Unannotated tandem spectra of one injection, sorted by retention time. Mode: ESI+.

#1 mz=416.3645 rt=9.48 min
strong (>30%): 151.0741 416.3680
medium (5-30%): 81.0671 91.0574 150.0699 177.0952 191.1067 192.1113 219.1277 359.2273
weak (<5%): 111.0287 119.0485 119.0821 121.0630 139.0755 193.1951 207.1031 219.1755 341.2786 357.2225 358.1566 371.2326 399.9843

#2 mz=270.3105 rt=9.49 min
strong (>30%): 88.0755 113.0964 131.0606 183.0796 184.0733 211.1553 211.2213 226.1749

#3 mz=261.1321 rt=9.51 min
strong (>30%): 261.1296
medium (5-30%): 84.0436 190.0944 216.1111 235.0954 243.0449

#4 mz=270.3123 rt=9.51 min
strong (>30%): 85.1021 164.1079 226.2207 230.1356 254.2448

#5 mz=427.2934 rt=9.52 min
strong (>30%): 90.9723 107.0544 125.1331 134.0945 139.0758 151.0756 165.0887 166.0941 167.0671 175.1288 183.1120 187.1494 191.9095 214.0793 219.1192 219.1787 245.1544 289.2139 290.2429 317.2510 326.2408 381.3002 402.1938 424.3730 424.4895 425.2464 425.3754

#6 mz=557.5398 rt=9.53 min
strong (>30%): 124.0895 264.2690 282.2811 284.2966 538.5176 539.5197 557.5330
medium (5-30%): 87.0427 88.0463 123.1149 133.1712 179.1063 192.9074 252.2694 253.2780 283.2556 283.2869 300.2787 318.2864 321.0159 326.2566 355.1964 441.4385 469.3091 502.4930 510.3779 515.3152 518.5019 520.1859 520.5225 536.5053 537.5062 540.5327 554.4193 555.4572 555.5446

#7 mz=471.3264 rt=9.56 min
strong (>30%): 471.3315
medium (5-30%): 98.9808 137.0072 149.1275 177.0863 177.1637 429.3429 465.9731 468.2898 469.3781
weak (<5%): 225.1605 249.1602 275.2724 426.4070

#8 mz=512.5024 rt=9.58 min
strong (>30%): 228.2299 267.2809 284.2948 494.4878 495.4940 509.5472 510.4051 512.5075
medium (5-30%): 115.0745 143.1073 161.0555 193.1904 203.0780 212.2367 222.1077 227.2039 235.2125 242.2475 248.1412 249.1553 252.2766 256.2556 257.2582 266.2879 274.2657 282.2840 283.1778 327.2107 360.3792 369.3425 377.3900 402.3865 428.3819 465.3827 469.3061 510.4945

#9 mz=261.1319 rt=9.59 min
strong (>30%): 261.1295
medium (5-30%): 180.0862 206.0874 219.0905 234.0735
weak (<5%): 164.0712 217.1588

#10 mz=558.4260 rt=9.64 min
strong (>30%): 87.0445 98.9840 124.0856 153.0363 171.1338 190.0639 203.1299 265.2710 278.2506 282.2820 418.2459 537.5176 538.5104 555.4261 556.3608 556.4321 556.5378 556.5967
medium (5-30%): 101.0974 116.0690 123.0900 133.0849 179.1323 180.1711 190.0917 190.1732 195.2097 209.1870 233.1818 273.2390 316.1451 371.3657 457.2840 515.3187 519.4867 527.2827

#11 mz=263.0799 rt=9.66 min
strong (>30%): 263.0823
medium (5-30%): 205.0749 216.0711 218.0872 219.0878 220.8675 234.0757 235.0854 261.1255

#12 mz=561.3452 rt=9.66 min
strong (>30%): 124.0860 559.3813
medium (5-30%): 98.9831 115.1128 126.0505 227.2063 229.0838 252.1290 282.2802 296.2768 299.3012 309.3325 310.3109 357.2812 469.3075 515.3937 559.2703 559.2984 559.4827
weak (<5%): 117.0899 199.0913 274.2630 327.2975 333.1594 334.0327 410.1064 425.3443 500.4749 515.3254 528.4860 529.2797 544.7711 545.4857 558.4187 558.5837

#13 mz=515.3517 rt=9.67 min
strong (>30%): 515.3575
medium (5-30%): 133.0903 195.1226 212.2416 227.1947 252.2282 256.2629 277.1969 283.2634 364.1705 410.2680 417.3372 512.3991 512.4977
weak (<5%): 513.7637

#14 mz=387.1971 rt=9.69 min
strong (>30%): 387.2003
medium (5-30%): 151.1494 184.1659 341.1324 372.2370 385.1718 385.2605 385.3316
weak (<5%): 284.1552 382.7897

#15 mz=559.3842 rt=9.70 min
strong (>30%): 124.0856 559.3824
medium (5-30%): 87.0466 98.9813 108.0829 125.0888 126.0677 161.1342 193.1329 217.1908 221.1300 291.2146 411.2733 415.2328 447.2960 470.3204 478.9773 515.3162 515.3455 516.3383 555.4412 556.3560 556.3928 556.4347 556.4965
weak (<5%): 85.1005 183.0650 203.1261 261.1680 438.1697 501.3742 557.3568 557.4147 557.5383

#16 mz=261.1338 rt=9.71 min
strong (>30%): 261.1306
medium (5-30%): 206.0905 211.0591 219.0882
weak (<5%): 138.1047 231.0196

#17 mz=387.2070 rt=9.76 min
strong (>30%): 385.2573 387.2037
medium (5-30%): 161.9700 188.0334 339.3442 341.1913 371.2187
weak (<5%): 353.2025 385.3739

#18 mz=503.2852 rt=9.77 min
strong (>30%): 503.2828
medium (5-30%): 457.2845 463.3966 500.4432 501.3073 501.3511
weak (<5%): 181.1085 205.0290 219.1301 306.3100 307.2631 310.3055 353.2217 394.3241 397.2545 458.2716 460.2816 484.3597 501.4106

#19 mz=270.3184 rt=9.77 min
strong (>30%): 270.3156
medium (5-30%): 85.9991 189.1131 229.1447 235.2055
weak (<5%): 111.1137 162.0491 268.3363

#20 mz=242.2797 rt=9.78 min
strong (>30%): 85.1034 223.0988
medium (5-30%): 107.0841

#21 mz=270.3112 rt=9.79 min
strong (>30%): 270.3143
weak (<5%): 141.1660 189.1120 209.1807 253.2065 268.2262

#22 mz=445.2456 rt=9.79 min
strong (>30%): 445.2441
medium (5-30%): 165.0887 299.1320 341.1985 359.0261 443.2487 443.2947
weak (<5%): 107.0814 137.1349 164.0622 252.0899 257.1386 399.2318 400.2236 400.2519 406.1648 428.3576 436.1927 443.3706

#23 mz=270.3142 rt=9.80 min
strong (>30%): 85.1005 109.1002 177.1277 198.0649 225.8982 228.2361

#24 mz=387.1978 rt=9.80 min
strong (>30%): 387.1979
medium (5-30%): 111.1195 192.1103 341.1905 385.2538 385.2906
weak (<5%): 215.1855 283.1646 339.3425

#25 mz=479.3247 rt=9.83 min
strong (>30%): 98.9844 479.3246
medium (5-30%): 87.0452 116.9953 205.1074 267.1731 268.1695 309.1955 317.1200 435.3600 436.3559 463.3358 463.4471 477.4031
weak (<5%): 89.0614 133.0843 200.1362 253.1979 266.1708 311.1281 431.3616 437.3644 476.3079 476.3907 476.5058

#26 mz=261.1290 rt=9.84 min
strong (>30%): 261.1285
medium (5-30%): 90.9742 206.0924 233.0739 234.0745 235.0899
weak (<5%): 176.0116 244.1213

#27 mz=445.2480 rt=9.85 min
strong (>30%): 445.2438
medium (5-30%): 139.0721 399.2399 443.2922 443.3337
weak (<5%): 161.0802 324.9588 353.2278 443.2144

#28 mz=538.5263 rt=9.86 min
strong (>30%): 264.2693 282.2787 520.5065 538.5344
medium (5-30%): 98.9781 251.1205 260.1215 265.2697 274.2717 281.2422 281.2946 283.2836 299.3109 300.3002 310.3072 312.2993 333.3505 349.2544 371.0387 479.3239 521.5218 536.5149 536.5770
weak (<5%): 115.0771 133.0900 211.2070 272.2803 280.2656 282.0487 298.2632 309.2758 313.3246 349.1867 502.5057 511.3958 535.5234

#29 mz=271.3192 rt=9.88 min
strong (>30%): 195.1027 271.3153
medium (5-30%): 85.1021 102.0855 254.2511

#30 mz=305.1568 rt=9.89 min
strong (>30%): 305.1558
medium (5-30%): 122.0580 201.1021 288.0858 303.1052 303.1379

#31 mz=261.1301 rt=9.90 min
strong (>30%): 261.1313
medium (5-30%): 178.1552 208.0790 215.1404 233.0720 246.0582
weak (<5%): 259.1284

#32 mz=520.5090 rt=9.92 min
strong (>30%): 264.2695 520.5129
medium (5-30%): 87.0556 236.2374 252.2694 265.2729 266.2820 282.2804 479.3347 502.4961 503.4952 517.3453 517.3713 518.3471
weak (<5%): 111.1210 167.0952 225.0345 253.2740 258.1393 264.2218 264.3160 265.2115 265.2341 282.9813 283.2877 382.3284 421.2434 460.4229 485.8164 512.2830 518.4225

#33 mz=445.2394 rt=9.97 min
strong (>30%): 445.2425
medium (5-30%): 321.2077 399.2296 411.9691 443.2466 443.2920 443.3376
weak (<5%): 181.0372 283.2719 406.3160

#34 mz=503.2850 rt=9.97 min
strong (>30%): 503.2871
medium (5-30%): 86.0612 89.0597 163.0773 204.1272 233.1719 264.2717 265.2725 280.2600 288.8865 357.1926 411.2701 415.2906 416.3158 421.2876 457.1315 457.2852 501.3061 501.3419 501.3725
weak (<5%): 294.0942 364.8227 458.2813 461.1035 489.4180 500.3788 501.5011

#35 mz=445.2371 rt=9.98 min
strong (>30%): 445.2432
medium (5-30%): 123.1172 126.0896 163.0343 227.0818 308.3050 358.1695 359.0165 400.2206 404.9081 443.2960 443.3457
weak (<5%): 318.1044 331.1015 342.2002

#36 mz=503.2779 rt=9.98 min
strong (>30%): 503.2825
medium (5-30%): 87.0429 264.2660 381.2996 419.9164 457.2584 458.2753 459.3000 460.2703 478.4156 485.3791 500.4498 501.3446 501.3678
weak (<5%): 182.0910 455.3199

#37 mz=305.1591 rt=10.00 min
strong (>30%): 305.1562
medium (5-30%): 88.0772 92.0588 244.1666 303.1091 303.1415

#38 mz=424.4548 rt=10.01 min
strong (>30%): 424.4519
weak (<5%): 95.0851 117.0551 117.0875 195.1177 200.2025 200.9668 201.1998 223.1206 239.1499 240.2599 255.2343 256.2624 256.9882 270.2721 284.3104 421.6550 422.2639

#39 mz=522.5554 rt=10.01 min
strong (>30%): 264.2686 520.5061
medium (5-30%): 80.9437 86.0620 87.0548 88.1132 116.9925 165.0561 204.1333 252.2691 254.2490 256.2656 265.2722 270.2719 282.2762 283.2840 341.3195 416.2509 463.2940 465.2504 479.3216 480.3250 482.1965 482.8006 503.3021 506.5435 507.4156 519.4443 520.3611 520.4515 520.5811

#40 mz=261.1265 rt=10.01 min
strong (>30%): 189.1116 242.2099 259.1196 259.2798

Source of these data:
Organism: Homo sapiens
Acquired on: maXis impact HD
Method: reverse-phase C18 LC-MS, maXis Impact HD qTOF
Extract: 90% ethanol-water
Material: stool (fecal swab)
Study: American Gut Phase 1 - Metabolomics
